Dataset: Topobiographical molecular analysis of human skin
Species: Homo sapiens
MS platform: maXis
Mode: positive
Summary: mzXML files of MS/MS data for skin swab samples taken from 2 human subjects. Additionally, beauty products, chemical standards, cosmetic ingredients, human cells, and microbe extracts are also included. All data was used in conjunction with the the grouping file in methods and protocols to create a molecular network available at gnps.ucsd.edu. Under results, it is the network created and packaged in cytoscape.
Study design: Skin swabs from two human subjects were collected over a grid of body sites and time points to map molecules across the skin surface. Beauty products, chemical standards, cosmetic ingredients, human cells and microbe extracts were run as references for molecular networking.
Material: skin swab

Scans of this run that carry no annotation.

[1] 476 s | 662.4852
main peaks, >15%: 337.107, 662.486
other peaks, <15%: 108.093, 117.093, 145.120, 212.150, 270.711, 313.225, 565.373, 660.503

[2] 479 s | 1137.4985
main peaks, >15%: 1137.501
other peaks, <15%: 166.075, 333.185, 428.192, 473.213, 488.581, 619.336, 745.521, 1121.518, 1134.609

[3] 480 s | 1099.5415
main peaks, >15%: 105.031, 177.091, 178.093, 377.194, 378.194, 383.203, 577.292, 777.402, 778.406
other peaks, <15%: 485.282

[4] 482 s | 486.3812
main peaks, >15%: 486.383
other peaks, <15%: 141.109, 177.088, 195.140, 313.276, 332.945, 380.867, 427.359, 444.357, 447.497

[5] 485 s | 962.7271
main peaks, >15%: 962.741
other peaks, <15%: 101.060, 115.114, 193.189, 341.278, 357.146, 365.134, 505.341, 505.370, 877.598

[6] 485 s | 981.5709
main peaks, >15%: 981.569
other peaks, <15%: 201.112, 283.256, 423.196, 495.247, 641.322, 642.318, 695.357, 764.452, 977.596

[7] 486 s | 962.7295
main peaks, >15%: 111.040, 337.102, 505.350, 960.665, 962.731
other peaks, <15%: 291.204, 298.680, 395.351, 623.336, 959.652

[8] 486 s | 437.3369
main peaks, >15%: 437.340
other peaks, <15%: 122.078, 173.133, 187.150, 195.043, 224.154, 233.078, 267.181, 353.003, 396.000

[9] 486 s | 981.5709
main peaks, >15%: 273.172, 641.314, 695.378, 981.573
other peaks, <15%: 140.114, 255.155, 274.167, 365.141, 977.610, 978.623

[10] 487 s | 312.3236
main peaks, >15%: 312.325
other peaks, <15%: 105.035, 109.048, 149.060, 165.126, 209.107, 233.188, 235.062, 291.200, 305.060

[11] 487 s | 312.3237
main peaks, >15%: 149.060, 312.325
other peaks, <15%: 105.033, 123.117, 125.092, 137.007, 223.069, 243.221, 276.136, 293.038

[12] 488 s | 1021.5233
main peaks, >15%: 177.089, 799.384, 1019.664, 1021.529
other peaks, <15%: 129.098, 375.128, 800.402, 801.388, 817.400, 1017.503

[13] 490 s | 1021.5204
main peaks, >15%: 177.091, 799.387, 800.392, 817.401, 1021.525
other peaks, <15%: 401.214, 545.248, 881.372, 1000.561, 1019.542

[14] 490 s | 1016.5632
main peaks, >15%: 111.045, 255.163, 605.355, 777.401, 778.401, 799.382, 800.407, 817.393, 999.547, 1000.548

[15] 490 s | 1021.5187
main peaks, >15%: 799.386, 800.390, 817.402, 1021.526
other peaks, <15%: 177.089, 423.196, 778.407, 801.396, 818.401, 1000.561

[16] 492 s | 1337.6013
main peaks, >15%: 1337.607
other peaks, <15%: 117.069, 179.085, 195.115, 215.129, 316.174, 365.148, 387.214, 683.428, 816.385

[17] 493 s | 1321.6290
main peaks, >15%: 1321.637
other peaks, <15%: 177.090, 201.113, 377.195, 799.390, 945.451, 999.491, 1317.679, 1318.685, 1319.686

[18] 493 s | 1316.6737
main peaks, >15%: 105.034, 177.089, 201.111, 255.158, 377.196, 378.199, 401.217, 1316.679
other peaks, <15%: 111.043, 183.104

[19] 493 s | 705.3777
main peaks, >15%: 365.135, 705.384
other peaks, <15%: 105.034, 163.077, 239.083, 311.286, 343.148, 366.138, 585.436, 703.508

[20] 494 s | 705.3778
main peaks, >15%: 365.136, 366.139, 705.384
other peaks, <15%: 105.033, 163.075, 343.145, 367.151, 585.434, 586.437, 703.457

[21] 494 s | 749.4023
main peaks, >15%: 310.277, 337.105, 365.133, 483.370, 629.457, 749.406
other peaks, <15%: 249.208, 630.463, 648.466, 747.464

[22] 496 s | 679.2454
main peaks, >15%: 337.104, 338.109, 365.135, 366.138
other peaks, <15%: 339.114, 367.140, 598.487, 603.443, 661.491, 677.456

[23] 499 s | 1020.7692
main peaks, >15%: 1020.778
other peaks, <15%: 143.088, 190.054, 205.078, 217.078, 347.295, 365.132, 585.439, 1003.745, 1017.635

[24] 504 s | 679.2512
main peaks, >15%: 337.105, 365.136, 366.139
other peaks, <15%: 105.030, 177.090, 338.109, 341.258, 367.142

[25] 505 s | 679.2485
main peaks, >15%: 337.104, 338.108, 365.135, 366.140
other peaks, <15%: 177.092, 341.264, 367.136, 377.196

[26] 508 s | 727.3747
main peaks, >15%: 337.103, 338.106
other peaks, <15%: 99.043, 121.100, 297.866, 325.274, 339.111, 382.119, 413.249, 723.476

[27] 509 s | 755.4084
main peaks, >15%: 365.134, 366.139
other peaks, <15%: 164.118, 214.156, 231.192, 242.848, 278.718, 337.100, 367.142, 467.388

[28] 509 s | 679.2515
main peaks, >15%: 337.103, 365.135, 366.138
other peaks, <15%: 338.109, 339.112, 367.132, 676.601, 677.460

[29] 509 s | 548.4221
main peaks, >15%: 175.139, 233.078, 295.226, 298.734, 337.104, 539.912, 540.410, 540.915, 542.389, 548.425

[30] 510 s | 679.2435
main peaks, >15%: 337.104, 338.108, 365.135, 366.137
other peaks, <15%: 105.032, 267.164, 339.101, 367.146, 677.468
